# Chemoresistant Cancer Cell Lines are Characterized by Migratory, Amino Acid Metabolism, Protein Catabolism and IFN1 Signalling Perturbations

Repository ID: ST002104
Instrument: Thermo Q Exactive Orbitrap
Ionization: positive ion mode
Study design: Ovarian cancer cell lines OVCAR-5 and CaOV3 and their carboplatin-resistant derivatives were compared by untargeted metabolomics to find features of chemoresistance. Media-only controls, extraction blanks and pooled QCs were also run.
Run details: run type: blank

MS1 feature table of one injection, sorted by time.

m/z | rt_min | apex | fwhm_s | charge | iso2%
177.924 | 25.40 | 7.7e4 | 9 | - | -
111.044 | 25.40 | 6.6e4 | 7 | - | -
212.138 | 25.41 | 1.8e5 | 4 | - | -
145.006 | 25.41 | 1.3e5 | 5 | - | -
146.960 | 25.41 | 1.0e5 | 13 | - | -
299.712 | 25.41 | 6.9e4 | 7 | - | -
335.809 | 25.41 | 6.7e4 | 7 | - | -
129.102 | 25.41 | 6.4e4 | 10 | - | -
212.175 | 25.43 | 2.1e5 | 7 | - | -
616.427 | 25.43 | 1.0e5 | 9 | - | -
400.244 | 25.43 | 7.4e4 | 11 | - | -
520.333 | 25.43 | 7.3e4 | 16 | - | -
155.107 | 25.43 | 7.1e4 | 10 | - | -
169.086 | 25.45 | 8.9e4 | 41 | - | -
177.958 | 25.45 | 8.8e4 | 32 | - | -
204.123 | 25.45 | 7.7e4 | 16 | - | -
166.050 | 25.45 | 7.5e4 | 26 | - | -
140.971 | 25.45 | 6.8e4 | 13 | - | -
111.055 | 25.46 | 7.2e4 | 30 | - | -
198.906 | 25.46 | 7.0e4 | 9 | - | -
212.014 | 25.48 | 2.4e5 | 20 | - | -
221.898 | 25.48 | 1.0e5 | 18 | - | -
114.055 | 25.48 | 8.5e4 | 19 | - | -
256.165 | 25.48 | 7.8e4 | 7 | - | -
146.933 | 25.48 | 7.2e4 | 22 | - | -
212.181 | 25.49 | 1.6e5 | 17 | - | -
176.924 | 25.49 | 6.9e4 | 10 | - | -
163.075 | 25.49 | 6.6e4 | 10 | - | -
564.358 | 25.51 | 7.9e4 | 12 | - | -
170.117 | 25.51 | 7.7e4 | 14 | - | -
133.960 | 25.51 | 7.6e4 | 29 | - | -
143.964 | 25.53 | 8.5e4 | 55 | - | -
173.117 | 25.53 | 7.4e4 | 25 | - | -
173.017 | 25.53 | 6.6e4 | 24 | - | -
344.228 | 25.53 | 6.6e4 | 24 | - | -
153.860 | 25.57 | 8.4e4 | 16 | - | -
129.055 | 25.57 | 6.7e4 | 12 | - | -
99.055 | 25.57 | 6.5e4 | 9 | - | -
317.041 | 25.59 | 6.9e4 | 6 | - | -
269.194 | 25.59 | 6.0e4 | 14 | - | -
